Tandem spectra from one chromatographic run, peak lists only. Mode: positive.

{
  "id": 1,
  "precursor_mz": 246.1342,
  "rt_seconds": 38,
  "ms2": [[246.1372, 846], [230.1432, 215], [228.1249, 483], [227.0978, 152], [218.1428, 163], [210.1228, 138], [201.1337, 242], [200.1300, 1000], [182.1191, 152], [164.1051, 215], [159.9706, 149], [144.1035, 158], [131.0577, 457], [98.0606, 147], [97.0268, 132], [87.0295, 694], [86.0964, 332], [85.0304, 165]]
}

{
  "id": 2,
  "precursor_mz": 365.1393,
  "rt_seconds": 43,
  "ms2": [[365.1389, 1000], [363.1775, 50], [348.1240, 58], [347.1848, 47], [347.0797, 47], [289.0794, 46], [265.1254, 58], [226.0760, 53], [216.9857, 54], [215.0558, 49], [198.9888, 47], [195.1072, 50], [191.0198, 95], [177.0493, 45], [174.9943, 64], [126.0547, 416], [110.9854, 53], [81.0311, 105]]
}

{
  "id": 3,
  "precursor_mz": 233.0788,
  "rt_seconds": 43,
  "ms2": [[233.0801, 1000], [217.0392, 75], [200.0765, 92], [199.1045, 84], [192.9763, 125], [189.0140, 81], [186.1180, 124], [164.9820, 187], [163.0265, 118], [162.0101, 131], [150.0489, 81], [144.0674, 96], [125.9838, 88], [123.0408, 94], [109.1016, 94], [93.0709, 77], [86.0945, 165], [84.9574, 161]]
}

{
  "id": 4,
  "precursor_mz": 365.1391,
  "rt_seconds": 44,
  "ms2": [[365.1362, 1000], [363.1849, 80], [246.0694, 86], [245.1132, 97], [243.1005, 59], [240.9986, 63], [191.0217, 62], [189.0029, 66], [180.0866, 94], [162.0749, 90], [140.0694, 53], [126.1004, 57], [126.0522, 107], [124.0764, 57], [118.0850, 62], [114.0581, 54], [97.0270, 81], [84.0427, 72]]
}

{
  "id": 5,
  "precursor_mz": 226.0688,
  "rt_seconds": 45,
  "ms2": [[226.0705, 1000], [216.1158, 63], [179.0069, 82], [171.0424, 60], [170.1231, 52], [167.0689, 92], [151.0428, 53], [149.0578, 884], [148.0345, 189], [141.9606, 64], [141.0459, 68], [139.9907, 55], [133.0549, 53], [126.0548, 65], [112.0266, 58], [105.0325, 230], [99.0459, 101], [84.9595, 71]]
}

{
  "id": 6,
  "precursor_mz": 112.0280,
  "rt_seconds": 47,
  "ms2": [[112.0276, 471], [103.0277, 83], [103.0055, 88], [102.0277, 252], [99.1134, 83], [99.0183, 479], [97.0257, 181], [95.0523, 91], [93.0209, 816], [90.0172, 106], [88.0213, 214], [84.1087, 28], [84.0148, 1000], [82.9799, 164], [81.0085, 118], [75.0241, 96]]
}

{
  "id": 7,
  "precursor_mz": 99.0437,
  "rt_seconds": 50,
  "ms2": [[99.0434, 1000], [99.0264, 141], [98.9994, 128], [98.9839, 322], [98.0974, 150], [98.0572, 119]]
}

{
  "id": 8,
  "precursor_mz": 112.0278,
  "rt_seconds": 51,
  "ms2": [[112.0273, 1000], [106.0266, 113], [102.9673, 81], [102.0236, 180], [99.0203, 187], [98.9758, 57], [97.9925, 91], [97.0212, 96], [95.0612, 185], [94.0169, 99], [93.0219, 638], [84.0163, 222], [75.0090, 212]]
}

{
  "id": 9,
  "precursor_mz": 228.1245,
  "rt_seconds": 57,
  "ms2": [[220.9930, 104], [209.0989, 104], [208.8030, 135], [182.1166, 174], [173.1291, 94], [160.0977, 107], [151.1090, 94], [150.0602, 164], [149.0580, 1000], [138.1161, 96], [137.0607, 96], [123.0851, 132], [121.0884, 91], [119.0836, 125], [106.0363, 91], [105.0332, 748], [93.0700, 104], [84.9605, 182]]
}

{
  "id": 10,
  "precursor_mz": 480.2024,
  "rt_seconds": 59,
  "ms2": [[343.1807, 18], [297.0522, 17], [188.1023, 19], [167.0930, 115], [166.0874, 1000], [165.8793, 15], [164.9954, 17], [149.0592, 98], [146.8871, 25], [134.0951, 25], [131.0512, 22], [126.1543, 18], [121.0831, 45], [120.0804, 944], [107.0516, 20], [103.1213, 15], [103.0528, 20], [101.0695, 15]]
}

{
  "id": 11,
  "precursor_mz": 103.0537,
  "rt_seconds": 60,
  "ms2": [[103.0545, 1000], [95.0475, 62], [95.0264, 28], [93.0196, 35], [91.0169, 22], [84.9599, 128], [77.0396, 116]]
}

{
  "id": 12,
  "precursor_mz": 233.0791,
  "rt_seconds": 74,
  "ms2": [[233.0803, 1000], [207.0176, 46], [197.1150, 44], [192.9803, 61], [190.9661, 52], [183.0143, 45], [181.0391, 86], [168.0961, 52], [167.0267, 44], [148.9859, 70], [145.0206, 117], [143.1109, 78], [125.9837, 131], [112.0841, 50], [105.0342, 50], [100.9667, 78], [85.9607, 43], [84.9587, 439]]
}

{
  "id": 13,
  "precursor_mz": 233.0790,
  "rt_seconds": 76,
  "ms2": [[233.0815, 1000], [217.8368, 92], [214.1391, 116], [192.9809, 107], [190.0694, 92], [187.1375, 90], [174.9843, 85], [172.0623, 85], [164.0369, 92], [163.9787, 94], [163.0287, 127], [139.0791, 83], [114.9679, 147], [105.9556, 85], [105.0270, 88], [95.0608, 90], [95.0485, 83], [84.9591, 339]]
}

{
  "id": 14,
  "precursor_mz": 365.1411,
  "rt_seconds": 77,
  "ms2": [[365.1400, 1000], [346.9557, 96], [292.1135, 107], [281.1522, 101], [275.1234, 94], [267.1000, 89], [234.0922, 87], [198.0547, 105], [196.1273, 87], [188.1237, 98], [184.9064, 87], [181.0930, 105], [180.0895, 177], [164.9861, 112], [162.9665, 103], [162.0749, 114], [126.0539, 392], [84.0433, 716]]
}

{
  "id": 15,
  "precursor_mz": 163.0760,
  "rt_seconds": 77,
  "ms2": [[163.0743, 1000], [153.9583, 120], [145.0177, 212], [144.9897, 67], [143.9569, 72], [137.0098, 127], [132.9644, 77], [125.0530, 84], [121.0349, 120], [120.0818, 87], [118.9435, 190], [116.9638, 79], [105.0313, 512], [102.9777, 101], [89.0103, 79], [86.9567, 79], [84.9596, 526], [75.0431, 101]]
}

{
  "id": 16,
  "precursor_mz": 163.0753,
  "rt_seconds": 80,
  "ms2": [[163.0775, 717], [152.0489, 79], [149.0674, 86], [146.0253, 100], [139.0073, 56], [120.0399, 93], [118.9424, 171], [117.0568, 89], [111.0225, 63], [107.0215, 122], [105.0335, 626], [104.0247, 65], [102.9643, 84], [99.0082, 68], [97.0456, 40], [90.9489, 77], [84.9585, 1000], [75.0429, 84]]
}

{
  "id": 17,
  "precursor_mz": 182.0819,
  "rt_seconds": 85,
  "ms2": [[177.9829, 114], [163.0853, 147], [159.9683, 1000], [159.9348, 170], [141.9585, 788], [140.0238, 124], [134.9957, 111], [134.9431, 111], [132.0246, 144], [115.8566, 108], [113.9630, 565], [113.0785, 124], [112.0759, 144], [111.0816, 147], [99.0026, 108], [97.9658, 474], [95.9749, 131], [84.9595, 157]]
}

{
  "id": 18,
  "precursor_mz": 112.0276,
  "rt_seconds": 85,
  "ms2": [[112.0275, 441], [99.0181, 251], [97.0287, 317], [93.0428, 118], [93.0199, 1000], [85.0627, 53], [84.0159, 109], [82.9775, 65], [75.0093, 251]]
}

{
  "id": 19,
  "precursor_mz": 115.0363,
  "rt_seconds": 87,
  "ms2": [[115.0350, 1000], [99.0404, 119], [98.0581, 71], [97.0976, 74], [93.0180, 102], [87.0397, 93], [86.9745, 69], [84.0139, 119], [79.0526, 90]]
}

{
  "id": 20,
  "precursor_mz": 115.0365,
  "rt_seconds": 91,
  "ms2": [[115.0375, 1000], [97.0579, 107], [93.0193, 123], [87.0899, 110], [84.9596, 67], [78.0235, 177]]
}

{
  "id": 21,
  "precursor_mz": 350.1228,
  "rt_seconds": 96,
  "ms2": [[350.1198, 1000], [269.0360, 106], [268.1435, 93], [267.1301, 108], [267.0567, 102], [261.0636, 110], [255.1387, 147], [252.1072, 89], [223.0545, 160], [187.1334, 89], [173.9878, 110], [173.1159, 82], [165.9577, 82], [163.0744, 84], [140.1080, 89], [130.9993, 104], [128.0892, 84], [105.0693, 106]]
}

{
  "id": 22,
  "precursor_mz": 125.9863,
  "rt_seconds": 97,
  "ms2": [[113.0259, 56], [110.0550, 52], [107.9485, 66], [98.9995, 39], [93.0239, 126], [84.9583, 1000]]
}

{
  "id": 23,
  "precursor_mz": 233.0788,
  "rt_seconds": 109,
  "ms2": [[233.0804, 1000], [208.9616, 66], [187.9765, 58], [171.0487, 73], [167.0347, 61], [154.0881, 70], [146.9109, 61], [143.9588, 63], [138.0596, 61], [132.0786, 71], [130.0450, 132], [116.9542, 64], [113.9620, 58], [105.0367, 114], [98.9741, 61], [97.9691, 58], [84.9600, 353], [78.0883, 64]]
}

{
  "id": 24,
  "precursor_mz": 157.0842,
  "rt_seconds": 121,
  "ms2": [[157.0819, 256], [146.9805, 62], [141.0877, 92], [135.0332, 154], [129.9789, 50], [122.0629, 69], [112.0279, 1000], [99.0188, 97], [96.9751, 83], [96.0890, 66], [86.9943, 88], [84.9624, 102]]
}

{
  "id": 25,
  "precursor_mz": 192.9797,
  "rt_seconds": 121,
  "ms2": [[192.9811, 627], [176.0778, 168], [174.9400, 158], [174.0627, 233], [166.9832, 222], [164.9851, 1000], [149.0086, 222], [148.9872, 427], [147.0486, 136], [147.0280, 154], [137.0640, 168], [134.9745, 143], [128.9831, 143], [128.0735, 154], [124.9887, 151], [100.0039, 161], [99.0028, 272], [84.9584, 337]]
}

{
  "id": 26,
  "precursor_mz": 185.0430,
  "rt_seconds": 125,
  "ms2": [[163.0277, 90], [161.0156, 147], [160.9712, 155], [149.9824, 92], [143.9975, 232], [140.9899, 122], [140.0723, 466], [138.0950, 112], [131.9713, 90], [130.9633, 85], [122.0624, 102], [121.0000, 132], [116.9678, 150], [109.0590, 105], [108.0811, 112], [102.9687, 152], [93.0571, 87], [84.9595, 1000]]
}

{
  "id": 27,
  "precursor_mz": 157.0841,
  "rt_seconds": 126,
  "ms2": [[157.0836, 345], [153.0452, 74], [141.0891, 175], [140.9640, 117], [139.0031, 49], [128.9889, 102], [121.0328, 237], [112.0746, 185], [112.0291, 1000], [99.0198, 271], [97.0642, 114], [95.0159, 135], [90.0136, 102], [82.9792, 102], [81.0111, 111], [79.9478, 95], [75.0103, 228]]
}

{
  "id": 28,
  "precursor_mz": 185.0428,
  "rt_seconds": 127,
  "ms2": [[163.9694, 202], [161.9702, 156], [161.0135, 170], [159.9697, 138], [148.9734, 138], [142.9606, 165], [142.0622, 124], [140.9709, 156], [140.1509, 156], [140.0717, 234], [131.0045, 147], [125.9881, 220], [125.0029, 239], [114.9664, 161], [112.0264, 174], [102.9698, 147], [85.0654, 151], [84.9584, 1000]]
}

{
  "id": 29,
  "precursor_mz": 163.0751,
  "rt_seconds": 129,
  "ms2": [[163.0771, 630], [145.0216, 92], [121.0828, 92], [120.9738, 167], [118.9439, 222], [116.0258, 92], [109.0648, 86], [106.0362, 100], [105.0313, 564], [102.9473, 92], [100.9910, 86], [98.0093, 117], [97.0070, 75], [95.0482, 108], [91.0373, 103], [85.9638, 106], [84.9581, 1000], [83.0460, 117]]
}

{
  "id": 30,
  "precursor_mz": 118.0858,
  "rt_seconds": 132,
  "ms2": [[118.0852, 1000], [114.9585, 86], [101.9233, 83], [99.0163, 46], [98.0179, 96], [82.9805, 91]]
}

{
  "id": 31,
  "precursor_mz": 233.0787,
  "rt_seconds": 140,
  "ms2": [[233.0804, 1000], [205.9861, 61], [193.0302, 49], [192.9781, 84], [189.0443, 51], [188.1176, 49], [188.0795, 79], [176.9861, 72], [162.9699, 119], [148.9912, 61], [143.9964, 93], [128.9844, 43], [125.9852, 117], [116.9656, 66], [105.0294, 86], [97.9669, 43], [85.0253, 43], [84.9588, 115]]
}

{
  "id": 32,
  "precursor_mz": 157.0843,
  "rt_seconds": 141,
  "ms2": [[157.0824, 548], [149.0032, 48], [139.0736, 156], [138.9943, 111], [138.0199, 174], [129.9946, 130], [128.9488, 85], [121.0348, 200], [120.0247, 48], [112.0304, 1000], [111.0423, 48], [99.0769, 96], [96.9339, 115], [93.0189, 93], [81.0687, 133]]
}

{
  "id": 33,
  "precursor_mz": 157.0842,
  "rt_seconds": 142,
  "ms2": [[157.0858, 254], [144.9753, 81], [139.0764, 87], [134.0366, 107], [133.9803, 104], [132.9972, 78], [121.0362, 437], [120.9497, 92], [115.0096, 107], [112.9894, 64], [112.0851, 72], [112.0283, 1000], [111.9709, 223], [110.0951, 116], [109.0990, 46], [98.9837, 124], [95.9720, 69], [88.0170, 156]]
}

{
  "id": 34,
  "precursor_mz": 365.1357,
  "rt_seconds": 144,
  "ms2": [[365.1381, 1000], [330.1936, 59], [316.0906, 58], [294.0847, 56], [278.0412, 69], [249.0590, 58], [245.1469, 70], [244.0932, 61], [243.0992, 68], [189.1141, 63], [181.0382, 54], [166.0481, 68], [156.0788, 54], [150.0921, 68], [149.0121, 94], [135.0307, 65], [130.9980, 59], [126.0906, 56]]
}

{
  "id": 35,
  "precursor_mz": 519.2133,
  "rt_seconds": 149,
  "ms2": [[365.1323, 17], [337.1029, 18], [206.1055, 35], [205.0975, 551], [189.0744, 122], [188.0704, 1000], [170.0619, 38], [160.0773, 16], [159.0921, 63], [147.0624, 48], [146.0598, 432], [145.0835, 24], [144.0795, 83], [143.0711, 66], [142.0646, 30], [132.0800, 44], [118.0643, 195], [117.0579, 22]]
}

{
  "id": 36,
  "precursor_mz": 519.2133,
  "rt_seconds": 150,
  "ms2": [[206.1023, 34], [205.0985, 426], [189.0740, 60], [188.0712, 1000], [170.0614, 36], [160.0775, 15], [159.0905, 47], [158.0838, 18], [147.0628, 31], [146.0600, 310], [144.0822, 112], [143.0741, 31], [142.0639, 24], [132.0797, 62], [119.0674, 21], [118.0649, 100], [117.0679, 19], [115.0531, 20]]
}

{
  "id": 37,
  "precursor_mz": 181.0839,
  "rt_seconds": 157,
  "ms2": [[181.0853, 732], [168.0466, 54], [164.1062, 45], [163.0789, 68], [159.9690, 51], [157.0726, 51], [146.0414, 52], [143.0461, 51], [141.9592, 61], [136.0749, 48], [121.0830, 63], [121.0640, 59], [120.0805, 1000], [118.0615, 58], [108.0452, 110], [105.0686, 88], [103.0532, 144], [91.0535, 57]]
}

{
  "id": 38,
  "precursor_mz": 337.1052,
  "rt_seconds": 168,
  "ms2": [[337.1052, 1000], [335.2242, 52], [335.1605, 106], [321.1811, 52], [320.1707, 78], [318.1938, 83], [274.1521, 46], [261.2073, 38], [189.1364, 46], [170.0646, 42], [150.0966, 55], [150.0587, 38], [148.1089, 39], [128.1400, 46], [123.0433, 39], [114.0658, 51], [91.0538, 47], [81.0693, 56]]
}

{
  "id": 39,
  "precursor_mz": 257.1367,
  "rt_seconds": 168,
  "ms2": [[257.1375, 1000], [226.0946, 70], [214.1236, 73], [210.1135, 70], [208.1344, 81], [200.1037, 89], [197.0862, 88], [173.0681, 168], [168.1036, 113], [168.0674, 69], [163.0777, 180], [153.0524, 99], [144.0929, 89], [112.0901, 141], [110.0635, 80], [105.0336, 115], [99.0474, 80], [95.0611, 88]]
}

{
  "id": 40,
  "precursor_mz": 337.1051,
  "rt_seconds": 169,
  "ms2": [[337.1065, 1000], [335.1978, 47], [320.1587, 69], [319.1801, 96], [318.1818, 67], [317.1647, 48], [276.1741, 47], [272.1887, 57], [243.1225, 57], [209.1257, 43], [203.0887, 44], [169.1275, 57], [159.0906, 49], [149.0590, 50], [130.0646, 42], [107.0845, 45], [105.0579, 40], [95.0561, 63]]
}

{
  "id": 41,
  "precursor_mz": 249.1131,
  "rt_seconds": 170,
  "ms2": [[249.1144, 1000], [230.1629, 176], [215.1056, 188], [202.0869, 180], [178.1246, 191], [178.0737, 223], [173.0620, 203], [171.0926, 172], [165.0838, 172], [152.0699, 242], [146.0365, 223], [141.0502, 199], [130.0680, 172], [119.0863, 383], [115.0566, 293], [109.1021, 266], [105.0699, 246], [99.0445, 172]]
}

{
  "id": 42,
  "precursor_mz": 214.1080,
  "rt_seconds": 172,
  "ms2": [[214.1109, 71], [199.0726, 80], [197.1189, 48], [179.0724, 57], [170.1592, 73], [170.1087, 48], [169.1050, 189], [168.1039, 1000], [159.0976, 70], [151.0903, 73], [151.0715, 47], [127.0543, 63], [126.0926, 133], [126.0561, 56], [125.0820, 45], [121.0889, 74], [105.0340, 63], [84.9578, 55]]
}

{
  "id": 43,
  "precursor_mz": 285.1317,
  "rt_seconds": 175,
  "ms2": [[285.1319, 1000], [283.1594, 132], [269.1978, 80], [242.1773, 119], [210.1099, 69], [208.1098, 68], [181.1313, 64], [174.0738, 136], [155.0712, 74], [135.0858, 63], [121.0665, 83], [114.0561, 76], [111.0798, 63], [105.0694, 66], [95.0843, 70], [83.0492, 79], [82.0657, 114], [79.0545, 63]]
}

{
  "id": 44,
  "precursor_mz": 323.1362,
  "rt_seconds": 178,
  "ms2": [[323.1370, 1000], [321.2206, 64], [321.1523, 119], [307.1979, 51], [305.2155, 51], [285.0735, 46], [261.0428, 49], [210.1518, 53], [181.0513, 45], [154.0259, 68], [153.0413, 454], [136.0138, 78], [130.0688, 45], [121.1023, 44], [110.0349, 154], [109.0654, 46], [99.0781, 135], [83.0471, 50]]
}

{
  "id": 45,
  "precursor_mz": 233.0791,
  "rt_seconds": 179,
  "ms2": [[233.0778, 1000], [223.0951, 95], [212.1432, 83], [186.0937, 130], [169.0637, 117], [168.0859, 78], [168.0714, 91], [166.9842, 95], [160.0596, 90], [153.0174, 76], [149.0501, 81], [149.0145, 113], [147.0653, 78], [120.0876, 83], [119.0838, 147], [107.0848, 105], [85.1019, 74], [85.0265, 71]]
}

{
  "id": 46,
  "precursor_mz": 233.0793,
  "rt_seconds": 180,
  "ms2": [[233.0811, 1000], [209.0647, 119], [196.0975, 109], [190.0796, 103], [182.0878, 119], [179.0025, 156], [169.0623, 147], [152.1470, 156], [150.0683, 103], [149.0153, 128], [147.0673, 125], [147.0461, 162], [145.0611, 106], [139.0494, 112], [130.9986, 141], [107.0026, 234], [106.0364, 116], [97.0619, 109]]
}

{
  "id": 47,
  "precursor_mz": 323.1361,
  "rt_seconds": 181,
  "ms2": [[321.1680, 233], [321.1095, 48], [306.1631, 54], [305.1779, 54], [197.0167, 45], [192.0954, 43], [180.0540, 64], [179.0581, 304], [163.1261, 44], [154.0412, 102], [154.0262, 118], [153.0404, 1000], [136.0130, 40], [123.0793, 59], [110.0339, 192], [99.0793, 179], [95.0603, 48], [79.0528, 53]]
}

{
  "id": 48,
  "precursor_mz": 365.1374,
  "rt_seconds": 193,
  "ms2": [[365.1386, 1000], [363.2253, 61], [363.1790, 157], [293.2162, 107], [229.1301, 79], [225.1101, 64], [194.0855, 141], [178.0836, 99], [162.0899, 60], [147.0509, 54], [134.0577, 83], [122.0592, 57], [117.0798, 55], [109.0672, 57], [103.0413, 63], [101.0662, 65], [99.0785, 82], [95.0878, 74]]
}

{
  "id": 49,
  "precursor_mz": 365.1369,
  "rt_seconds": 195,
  "ms2": [[365.1383, 1000], [363.2136, 104], [363.1792, 141], [349.1902, 64], [269.0992, 49], [231.0913, 58], [221.1184, 67], [187.0949, 46], [179.0912, 64], [177.1267, 94], [174.0894, 47], [164.1178, 45], [161.0950, 51], [146.0588, 50], [136.0366, 50], [132.0929, 46], [125.0953, 62], [123.0584, 44]]
}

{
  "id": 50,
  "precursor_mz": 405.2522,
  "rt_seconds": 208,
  "ms2": [[388.2452, 229], [387.2388, 1000], [369.2418, 439], [331.0647, 103], [268.1823, 139], [253.1578, 217], [246.1473, 111], [245.1398, 451], [227.1293, 594], [226.1351, 117], [217.1429, 389], [215.0217, 124], [189.1115, 262], [171.1032, 305], [163.0729, 98], [125.0969, 160], [107.0853, 135], [97.1001, 188]]
}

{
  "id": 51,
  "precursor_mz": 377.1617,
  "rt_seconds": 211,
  "ms2": [[375.2009, 16], [295.0851, 47], [277.0755, 45], [259.1056, 99], [258.1014, 1000], [215.0213, 51], [206.0894, 44], [197.0843, 84], [197.0123, 132], [179.0015, 130], [173.0514, 16], [160.9911, 93], [149.0596, 42], [123.0806, 19], [117.0012, 43], [113.0930, 18], [112.9910, 28], [105.0350, 71]]
}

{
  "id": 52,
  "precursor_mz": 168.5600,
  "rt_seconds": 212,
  "ms2": [[166.0534, 119], [157.0472, 141], [156.8558, 83], [151.0146, 119], [150.0979, 112], [140.1471, 108], [133.0195, 112], [127.0056, 90], [123.0826, 162], [114.0432, 144], [112.9912, 162], [107.0836, 97], [105.0324, 1000], [99.9470, 108], [95.0468, 76], [90.1202, 69], [77.0353, 101]]
}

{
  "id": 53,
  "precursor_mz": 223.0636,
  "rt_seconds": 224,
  "ms2": [[210.0160, 202], [209.0121, 1000], [208.0335, 214], [207.1385, 345], [207.0322, 591], [192.9970, 556], [191.0038, 246], [185.1023, 409], [184.0896, 210], [179.1278, 246], [164.9939, 238], [151.0528, 222], [149.0728, 175], [134.0936, 182], [122.0635, 190], [106.0411, 194], [105.0340, 341], [77.0383, 179]]
}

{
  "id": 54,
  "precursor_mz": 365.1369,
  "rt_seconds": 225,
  "ms2": [[365.1392, 1000], [363.2338, 63], [347.2733, 127], [346.2745, 355], [292.2262, 94], [276.2029, 127], [243.0989, 96], [207.1732, 67], [205.0976, 67], [204.1775, 68], [182.0533, 70], [181.0816, 73], [159.1035, 68], [148.1090, 101], [132.0845, 81], [123.0105, 70], [119.0841, 144], [107.0669, 82]]
}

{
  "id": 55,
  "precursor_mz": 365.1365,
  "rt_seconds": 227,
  "ms2": [[365.1360, 1000], [363.2522, 119], [363.1909, 82], [350.2034, 74], [318.2566, 49], [308.6864, 68], [222.1219, 52], [183.1073, 50], [181.0863, 58], [147.0455, 55], [145.1000, 49], [143.1049, 75], [135.1158, 53], [121.0568, 49], [112.9602, 52], [111.0813, 55], [105.0688, 56], [86.0969, 50]]
}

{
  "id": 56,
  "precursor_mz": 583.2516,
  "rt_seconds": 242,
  "ms2": [[583.2458, 24], [581.3234, 23], [580.3517, 16], [523.2384, 17], [409.2606, 15], [408.1924, 18], [357.1913, 21], [350.2374, 15], [349.1449, 14], [344.8351, 15], [339.0626, 15], [338.1126, 190], [337.2548, 15], [337.2284, 26], [337.1052, 1000], [335.1899, 15], [269.1389, 132], [105.0334, 18]]
}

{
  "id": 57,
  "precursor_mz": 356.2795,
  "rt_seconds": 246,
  "ms2": [[356.2818, 1000], [329.1691, 88], [306.1385, 84], [298.2147, 145], [297.2061, 177], [238.0897, 91], [232.1671, 102], [221.1554, 110], [163.0740, 116], [155.1054, 145], [129.0752, 121], [127.0838, 84], [121.1027, 81], [111.0801, 93], [107.0854, 145], [105.0310, 156], [97.1019, 112], [85.0273, 203]]
}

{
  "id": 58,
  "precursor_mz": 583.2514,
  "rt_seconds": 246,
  "ms2": [[583.2582, 54], [581.4229, 38], [581.3311, 64], [580.3541, 46], [547.3275, 39], [514.7854, 36], [463.1692, 36], [339.1070, 36], [338.1093, 130], [337.1038, 1000], [337.0216, 43], [335.2187, 130], [329.2305, 37], [283.0928, 39], [269.1372, 120], [248.1655, 38], [174.1127, 36], [97.8761, 35]]
}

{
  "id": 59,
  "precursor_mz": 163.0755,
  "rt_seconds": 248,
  "ms2": [[163.0775, 1000], [105.0331, 803], [93.0165, 87], [87.0434, 130]]
}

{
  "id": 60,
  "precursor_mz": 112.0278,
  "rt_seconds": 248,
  "ms2": [[112.0277, 619], [99.0199, 363], [97.0266, 265], [93.0191, 1000], [90.9496, 113], [90.0135, 189], [88.0212, 102], [84.0129, 142], [79.0179, 93], [75.0098, 233]]
}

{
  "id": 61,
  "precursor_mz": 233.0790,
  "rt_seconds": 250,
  "ms2": [[233.0799, 1000], [226.1122, 27], [208.9749, 31], [205.1179, 32], [202.1355, 21], [200.7900, 45], [195.0355, 23], [187.1388, 26], [169.1724, 39], [149.9391, 23], [149.0139, 22], [144.0129, 24], [140.0571, 24], [135.0793, 27], [125.1071, 34], [121.0641, 25], [115.9532, 28], [107.9292, 24]]
}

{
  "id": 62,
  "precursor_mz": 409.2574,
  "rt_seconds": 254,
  "ms2": [[409.2589, 1000], [389.2797, 117], [355.2941, 198], [326.8333, 129], [308.1237, 131], [295.1192, 123], [273.1708, 129], [263.1606, 162], [249.0645, 112], [236.1461, 112], [227.1465, 131], [227.1152, 126], [180.1041, 137], [145.0979, 140], [125.0969, 117], [123.1257, 198], [109.0279, 134], [107.0850, 198]]
}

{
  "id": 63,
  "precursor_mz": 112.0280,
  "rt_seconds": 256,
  "ms2": [[112.0277, 421], [102.0347, 117], [100.0337, 103], [99.0195, 296], [98.0063, 93], [97.0105, 88], [93.0200, 1000], [90.0170, 110], [88.0055, 181], [84.0147, 132], [83.0476, 83], [79.9947, 93], [77.0135, 108], [75.0080, 137]]
}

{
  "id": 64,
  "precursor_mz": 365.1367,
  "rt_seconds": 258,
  "ms2": [[365.1404, 1000], [325.3546, 68], [307.1735, 95], [239.1137, 85], [219.0566, 112], [196.1059, 81], [191.0932, 107], [189.0379, 70], [149.0118, 68], [148.0716, 61], [144.1078, 65], [141.9006, 75], [141.0723, 61], [131.0391, 66], [127.1078, 63], [109.0476, 70], [97.0644, 61], [85.0337, 78]]
}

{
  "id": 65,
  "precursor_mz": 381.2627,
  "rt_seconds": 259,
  "ms2": [[381.2625, 1000], [379.2511, 79], [379.2243, 76], [353.1732, 55], [336.2199, 81], [296.1542, 81], [287.1302, 73], [279.1907, 57], [253.1114, 57], [241.0768, 63], [203.1133, 103], [157.0186, 121], [151.0757, 57], [149.0554, 72], [145.0649, 58], [134.9792, 72], [126.0258, 70], [107.0816, 67]]
}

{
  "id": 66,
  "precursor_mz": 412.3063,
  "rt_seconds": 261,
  "ms2": [[412.3097, 1000], [394.2460, 73], [376.1060, 99], [304.0744, 63], [275.1543, 67], [274.0795, 64], [266.1188, 64], [259.0881, 63], [227.1654, 63], [183.0741, 64], [166.9462, 66], [160.9926, 82], [145.0522, 127], [121.1008, 67], [109.1026, 102], [95.0843, 69], [85.0310, 117], [79.0530, 147]]
}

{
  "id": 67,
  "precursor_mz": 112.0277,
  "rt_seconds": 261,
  "ms2": [[112.0285, 1000], [108.0283, 206], [106.0121, 222], [103.0213, 254], [99.0178, 105], [98.0019, 48], [97.0088, 111], [93.0192, 463], [92.9843, 83], [90.9469, 79], [90.0183, 184], [88.0062, 165], [84.0141, 416], [80.0135, 194], [75.0064, 149]]
}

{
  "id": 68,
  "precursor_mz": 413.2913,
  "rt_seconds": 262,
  "ms2": [[413.2908, 1000], [411.2766, 103], [401.0462, 122], [320.2346, 98], [283.0379, 112], [264.0128, 145], [227.1150, 110], [224.1385, 129], [213.1638, 134], [211.1509, 117], [180.9918, 129], [161.0966, 98], [160.9879, 112], [131.0835, 134], [127.0050, 115], [107.0862, 112], [93.0698, 190], [81.0714, 201]]
}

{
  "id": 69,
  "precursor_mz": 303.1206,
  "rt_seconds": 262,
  "ms2": [[303.1227, 1000], [301.1355, 144], [258.1912, 123], [211.0471, 106], [208.0734, 116], [181.1075, 113], [180.0999, 154], [176.0076, 151], [169.0797, 106], [163.0792, 158], [157.1054, 123], [141.0895, 127], [133.0772, 103], [132.8828, 127], [117.9295, 106], [113.0593, 175], [109.0608, 113], [106.0868, 294]]
}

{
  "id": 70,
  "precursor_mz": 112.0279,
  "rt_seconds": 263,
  "ms2": [[112.0274, 1000], [109.0015, 104], [106.0167, 169], [100.9408, 90], [99.0203, 65], [97.0262, 69], [97.0094, 152], [93.0216, 219], [90.0253, 79], [89.0011, 150], [84.0155, 229], [79.0167, 85]]
}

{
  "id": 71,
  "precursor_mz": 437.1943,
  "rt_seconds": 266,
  "ms2": [[437.1960, 1000], [435.2678, 116], [401.2432, 35], [329.2519, 30], [322.1037, 31], [289.2233, 31], [278.1415, 30], [251.1542, 31], [247.1078, 34], [231.1422, 35], [220.0824, 33], [169.0900, 61], [155.1097, 51], [145.1027, 41], [143.1080, 35], [134.0601, 35], [109.1026, 30], [79.0528, 61]]
}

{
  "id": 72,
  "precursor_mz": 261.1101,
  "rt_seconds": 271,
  "ms2": [[261.1075, 1000], [247.0911, 86], [225.0537, 81], [177.0893, 98], [174.0748, 81], [160.9889, 86], [160.9520, 73], [154.9825, 83], [149.1352, 81], [133.1029, 108], [131.0002, 413], [115.0500, 90], [98.9750, 93], [95.0861, 83], [82.9822, 117], [79.0525, 98], [78.0389, 76], [76.9264, 78]]
}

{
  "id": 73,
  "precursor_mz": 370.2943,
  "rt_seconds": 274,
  "ms2": [[370.2973, 920], [336.1866, 97], [311.2248, 208], [287.1405, 92], [269.1043, 97], [256.8246, 89], [242.9940, 99], [226.1187, 135], [221.0482, 92], [172.0950, 85], [168.0743, 99], [135.1187, 87], [132.0911, 104], [127.0336, 118], [109.0813, 89], [85.1003, 184], [85.0272, 1000], [81.0711, 101]]
}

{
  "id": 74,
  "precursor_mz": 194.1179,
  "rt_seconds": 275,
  "ms2": [[194.1204, 1000], [177.1185, 147], [167.0693, 100], [154.9451, 102], [154.0650, 121], [149.0836, 87], [139.0332, 189], [135.0520, 115], [134.9681, 123], [129.0653, 131], [121.0319, 126], [116.9656, 97], [99.0795, 131], [95.0835, 110], [95.0639, 123], [91.0575, 87], [77.0385, 81], [75.0068, 110]]
}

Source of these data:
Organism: Homo sapiens
Instrument: maXis
Study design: Fecal metabolomics of infants sampled at two time points, with some infants classed by rotavirus vaccine response. The design allows comparison of time points and of responders versus non-responders.
Material: stool
Extract: ethanol extraction
Recent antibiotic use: <1 month
Study: CMI - UVA Fecal Metabolomics 10.11.2018
